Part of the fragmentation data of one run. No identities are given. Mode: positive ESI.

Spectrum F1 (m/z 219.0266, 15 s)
148.0609|100; 160.0608|47; 203.0239|26; 136.0619|14; 202.1077|14; 158.1162|13; 121.0506|12; 119.0342|12; 186.0779|11; 84.0811|9; 149.0630|8; 129.0031|6; 84.0452|6; 160.1309|6; 138.0534|6; 162.0763|5; 111.0036|5; 185.0801|5; 158.0793|4; 110.0674|4

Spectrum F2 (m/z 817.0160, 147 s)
419.0036|100; 421.0009|84; 422.9980|20; 420.0070|14; 422.0041|11; 221.0184|10; 238.9850|9; 240.9815|5

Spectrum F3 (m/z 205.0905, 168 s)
145.0173|100; 189.0437|80; 163.0269|45; 161.0665|44; 139.0504|43; 100.9903|40; 183.0763|24; 126.0448|14; 117.0387|12; 124.9901|12; 143.0011|11; 98.9743|10; 118.9984|10; 146.0196|10; 115.0045|9; 148.0566|8; 95.0251|8; 205.0920|7; 104.0312|6; 203.1517|6; 117.0726|5

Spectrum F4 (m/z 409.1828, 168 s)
407.1888|100; 349.1831|38; 409.1858|14; 350.1874|6; 393.2390|4

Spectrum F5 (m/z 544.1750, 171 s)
403.0953|100; 138.0902|51; 404.0980|28; 407.0903|25; 390.0626|19; 124.0740|17; 385.0877|12; 372.0529|10; 168.0645|9; 340.0808|7; 541.3370|6; 408.0956|6; 308.0923|6; 139.0949|5; 405.0821|5; 86.0961|5; 344.0590|5

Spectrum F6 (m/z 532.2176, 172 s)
473.1437|100; 474.1475|33; 275.0920|12; 532.2187|10; 265.0826|5; 293.0824|5; 342.1093|5; 231.0649|5; 475.1559|5; 297.1144|5; 325.1075|4

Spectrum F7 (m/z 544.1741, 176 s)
403.0958|100; 138.0904|55; 404.0977|23; 390.0656|19; 407.0890|19; 168.0646|13; 124.0740|12; 372.0562|12; 405.0945|8; 139.0942|7; 385.0849|6; 408.0953|6; 186.0863|6; 391.0654|5; 200.1381|5; 308.0862|5; 344.0581|5; 340.0763|4; 136.0747|4; 368.1932|4

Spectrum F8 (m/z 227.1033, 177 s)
145.0162|100; 189.0431|85; 163.0275|45; 161.0648|43; 167.0699|40; 100.9903|39; 207.0534|32; 205.0902|29; 183.0765|28; 139.0522|27; 126.0435|13; 119.0840|13; 227.1050|12; 187.0270|9; 119.0015|8; 117.0391|8; 148.0542|8; 133.0997|7; 143.0011|7; 181.0395|6; 91.0526|6; 215.0578|6; 190.0459|5; 171.0309|4

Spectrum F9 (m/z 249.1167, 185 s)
145.0163|100; 189.0431|99; 233.0687|88; 161.0638|52; 100.9903|45; 163.0271|40; 249.1158|39; 207.0537|37; 139.0511|34; 183.0777|32; 227.1043|31; 205.0899|30; 119.0006|14; 174.0725|13; 234.0737|11; 152.0608|10; 146.0208|7; 117.0387|7; 143.0002|6; 196.0872|6; 181.0374|6; 231.0519|5; 187.0269|5; 130.0477|5; 126.0430|5; 95.0229|4

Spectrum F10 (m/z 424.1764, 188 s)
182.0921|100; 228.0971|86; 424.1753|66; 156.0105|17; 154.0605|14; 229.1004|10; 183.0948|10; 200.0664|8; 210.0868|8; 406.1766|5; 157.0608|4; 108.0428|4; 120.0806|4

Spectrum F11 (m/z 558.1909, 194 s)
403.0963|100; 404.0983|28; 138.0905|12; 421.1058|10; 405.0959|9; 385.0871|8; 124.0741|8; 182.0805|4

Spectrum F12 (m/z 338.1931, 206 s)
164.0699|100; 136.0748|41; 233.0693|37; 133.0853|25; 189.0435|22; 182.0810|21; 277.0960|20; 89.0588|19; 165.0735|18; 315.1565|14; 124.0748|13; 177.1121|11; 321.1234|10; 145.0166|9; 218.0980|8; 196.0839|8; 183.0786|8; 207.0549|7; 161.0646|7; 174.0706|6; 137.0781|6; 205.0909|6; 315.6603|5; 293.1455|5; 152.0599|5; 163.0265|5; 240.1122|4; 139.0506|4

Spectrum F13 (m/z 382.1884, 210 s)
220.1331|100; 382.1898|63; 237.1595|51; 107.0479|46; 180.1002|20; 149.0579|16; 89.0573|13; 221.1333|10; 152.0458|9; 120.0783|9; 124.0746|9; 136.0744|8; 347.1660|7; 99.0396|7; 238.1608|7; 175.0546|6; 217.0952|6; 178.0880|5; 124.0399|5; 303.1432|5; 305.1554|5; 304.1051|5; 375.2019|5; 83.0471|5; 233.0766|5; 287.1462|5; 151.0760|5; 219.1492|4

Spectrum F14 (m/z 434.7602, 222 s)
378.0984|100; 420.1469|42; 89.0591|22; 133.0849|18; 180.1016|17; 379.0988|13; 349.0717|13; 99.0432|11; 120.0789|10; 87.0425|9; 421.1477|9; 111.0413|7; 375.1992|7; 391.1933|7; 366.0969|7; 124.0769|6; 110.0692|6; 394.2182|6; 188.0686|6; 318.0523|6; 84.0794|5; 348.0866|5; 122.0645|5; 305.1554|5; 175.1140|5; 213.1222|5; 432.2329|5; 116.0699|4

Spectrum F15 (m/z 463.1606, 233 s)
237.0725|100; 137.0565|91; 251.1245|56; 317.0288|27; 220.9717|18; 180.1010|17; 202.9598|14; 252.1280|11; 233.1151|11; 238.0764|10; 155.0680|9; 138.0609|9; 209.0779|9; 253.0664|7; 344.1749|6; 335.0392|5; 156.0754|5

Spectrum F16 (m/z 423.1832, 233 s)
222.0908|100; 240.1227|71; 100.0748|63; 283.1433|54; 183.0667|36; 194.0954|35; 184.0742|28; 196.0754|24; 167.0697|21; 196.0950|19; 223.0941|19; 210.0899|14; 284.1467|11; 241.1262|9; 139.0382|8; 195.0996|7; 168.0761|7; 197.0797|6; 153.0536|6; 86.0592|5; 224.1285|5; 236.1064|5; 120.0804|5; 101.0780|4; 229.1543|4; 135.0431|4; 116.0709|4

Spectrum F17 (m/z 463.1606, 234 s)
237.0730|100; 137.0570|85; 251.1246|45; 249.1085|44; 202.9606|27; 220.9727|20; 317.0289|19; 180.1001|17; 155.0667|9; 250.1122|8; 252.1300|8; 124.0751|8; 209.0781|8; 265.0727|8; 238.0773|7; 120.0808|7; 159.0896|7; 138.0603|7; 156.0762|7; 188.0687|6; 201.0520|6; 331.0804|6; 156.0120|5; 233.1126|5; 253.0614|5; 335.0384|5; 461.1537|5; 116.0704|5

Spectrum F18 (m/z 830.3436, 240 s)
180.1013|100; 303.1705|97; 304.1733|19; 528.1790|15; 403.0960|13; 301.1540|12; 181.1048|11; 529.1838|5

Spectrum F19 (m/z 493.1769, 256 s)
192.9475|100; 493.1788|90; 265.1049|87; 283.0847|86; 210.9583|78; 183.0693|75; 281.0681|75; 321.0676|67; 491.1604|65; 201.0782|63; 301.0942|60; 299.0805|52; 327.0846|48; 339.0798|45; 242.9552|43; 198.9651|35; 203.0943|32; 409.1896|32; 110.9747|31; 219.0917|30; 365.0555|29; 185.0831|28; 371.0800|28; 228.9665|26; 411.2011|26; 369.0578|26; 220.9714|25; 174.9375|24

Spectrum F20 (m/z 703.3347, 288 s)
578.2496|100; 703.3330|48; 453.1669|46; 579.2528|44; 455.1814|40; 454.1750|35; 381.1439|12; 456.1825|11; 580.2570|10; 411.1571|7; 343.1655|6; 301.1575|4; 437.1698|4

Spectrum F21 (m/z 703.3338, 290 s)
578.2501|100; 703.3344|46; 455.1812|45; 453.1649|40; 579.2545|40; 454.1740|36; 456.1847|12; 580.2564|12; 381.1434|10; 343.1664|6; 411.1600|6; 180.1021|4; 591.3126|4

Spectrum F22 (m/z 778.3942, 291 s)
590.2986|100; 591.3017|35; 608.3065|35; 609.3159|13; 778.3943|11; 448.2635|7; 592.3030|6; 606.2778|5

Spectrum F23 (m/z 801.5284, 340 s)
411.2507|100; 412.2539|27; 413.2654|25; 414.2699|6

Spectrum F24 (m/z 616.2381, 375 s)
540.0068|100; 393.9729|47; 477.9887|45; 616.2382|41; 558.0187|33; 455.9890|32; 551.2007|30; 475.9985|17; 551.7059|17; 413.9819|15; 351.9599|13; 415.9661|12; 292.9211|11; 311.9441|11; 265.1760|11

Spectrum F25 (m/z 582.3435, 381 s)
162.0548|100; 208.0600|57; 190.0493|35; 357.2767|17; 163.0580|14; 311.1912|9; 191.0528|9; 358.2790|6; 209.0638|5; 329.1998|5; 147.1186|4

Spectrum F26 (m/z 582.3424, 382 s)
162.0543|100; 208.0604|63; 190.0493|37; 311.1909|11; 357.2795|11; 163.0564|10; 329.2005|7; 209.0629|6; 293.1806|5; 191.0521|5; 275.2006|4

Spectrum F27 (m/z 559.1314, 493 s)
559.1299|100; 357.0689|17; 223.0633|14; 301.2109|14; 268.9966|7; 207.0333|6; 225.0613|6; 301.0591|6; 356.0698|6; 358.0747|6; 282.0523|5; 287.0043|5; 355.0702|5; 224.0618|5; 227.0403|4; 299.0663|4; 283.0461|4; 226.0682|3; 281.0534|3; 302.2149|3; 267.9999|3; 73.0479|3; 341.0182|3; 285.0087|2; 270.9805|2; 266.9961|2; 359.0724|2; 375.0782|2

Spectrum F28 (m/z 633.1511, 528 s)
633.1498|100; 357.0690|16; 333.1175|15; 355.0682|11; 223.0642|8; 301.0581|6; 268.9971|6; 356.0717|6; 285.0119|5; 371.1002|4; 358.0694|4; 266.9948|4; 283.0490|4; 345.1164|4; 334.1212|4; 287.0050|4; 281.0486|3; 343.0137|3; 359.0396|3; 267.9989|3; 225.0432|3; 299.0678|3; 300.0616|3; 224.0634|2; 227.0378|2; 342.0180|2; 329.2409|2; 226.0530|2

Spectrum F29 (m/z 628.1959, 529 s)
355.0698|100; 223.0641|49; 356.0717|33; 299.0616|32; 281.0505|27; 266.9974|20; 625.3948|18; 285.0069|17; 341.0184|16; 357.0700|15; 207.0307|15; 300.0604|14; 333.1170|14; 373.0954|14; 371.1001|13; 147.0643|12; 73.0456|12; 224.0648|10; 429.0852|10; 297.0822|9; 282.0504|9; 345.1178|8; 267.9989|8; 225.0423|7; 359.0285|7; 625.0338|7; 626.3981|7; 430.0933|7

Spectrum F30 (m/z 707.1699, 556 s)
707.1669|100; 356.0723|7; 357.0699|7; 355.0685|6; 223.0636|6; 431.0866|5; 281.0532|4; 446.7209|4; 225.0580|4; 342.0168|4; 224.0652|3; 427.3156|3; 269.0044|3; 299.0668|3; 359.0289|3; 184.8854|3; 401.3083|3; 341.0193|2; 373.1000|2; 285.8078|2; 82.9442|2; 705.2001|2; 300.0627|2

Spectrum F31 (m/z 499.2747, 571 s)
499.2748|100; 184.8911|14; 497.2823|8

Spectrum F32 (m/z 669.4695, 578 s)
669.4656|100; 184.8876|12; 107.9661|8; 162.9040|7; 284.8215|6

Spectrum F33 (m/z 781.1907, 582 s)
781.1876|100; 356.0677|11; 357.0656|9; 355.0688|7; 223.0621|5; 341.0182|5; 299.0655|5; 281.0522|5; 284.8148|4; 359.0300|4; 208.0284|4; 342.0130|3; 625.4159|3; 283.0455|3; 431.0913|3; 282.8205|3; 358.0704|3; 371.0972|3; 268.9958|3; 429.3283|3; 225.0588|2; 626.4177|2; 132.9836|2; 361.0247|2

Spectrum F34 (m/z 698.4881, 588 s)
698.4874|100; 196.8661|9; 184.8862|8; 80.9477|8; 342.7795|4

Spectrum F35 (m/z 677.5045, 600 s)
677.5091|100; 435.2840|14; 590.4700|8; 284.8139|7; 286.8085|6; 591.4854|6; 80.9480|5; 675.4264|4; 90.9769|4; 184.8859|4

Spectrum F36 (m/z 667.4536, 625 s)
667.4561|100; 226.9514|9; 80.9469|7; 218.9175|7; 206.8929|6; 184.8879|5; 200.9490|5

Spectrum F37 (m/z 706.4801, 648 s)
706.4854|100; 226.9527|12; 703.4507|6; 216.9219|5; 341.0151|4; 218.9264|4; 186.1239|4

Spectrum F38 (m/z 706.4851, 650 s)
706.4832|100; 216.9234|8; 80.9478|5; 64.9769|5; 226.9530|4; 551.3288|3

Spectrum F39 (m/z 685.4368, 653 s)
685.4365|100

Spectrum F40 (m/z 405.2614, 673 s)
405.2609|100; 293.1446|6; 135.0055|4

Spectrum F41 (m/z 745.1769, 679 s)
745.1790|100; 559.5182|7; 218.9232|4

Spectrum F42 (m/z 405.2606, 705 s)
405.2624|100; 293.1346|4

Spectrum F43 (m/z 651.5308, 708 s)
651.5322|100; 287.1957|56; 288.1991|11; 226.9510|8; 266.2825|5

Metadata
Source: Homo sapiens
Instrument: maXis
Study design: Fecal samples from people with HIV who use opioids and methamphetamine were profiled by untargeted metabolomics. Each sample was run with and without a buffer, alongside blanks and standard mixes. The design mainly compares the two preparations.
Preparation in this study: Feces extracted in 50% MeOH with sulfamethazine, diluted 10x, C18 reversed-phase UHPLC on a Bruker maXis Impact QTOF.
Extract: 50% methanol
Method: C18 RP-UHPLC, Bruker maXis Impact
Treatment: no buffer
Clinical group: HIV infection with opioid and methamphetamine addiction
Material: feces
Title: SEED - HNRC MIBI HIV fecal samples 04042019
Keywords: CMI, SEED, HIV, fecal, Human
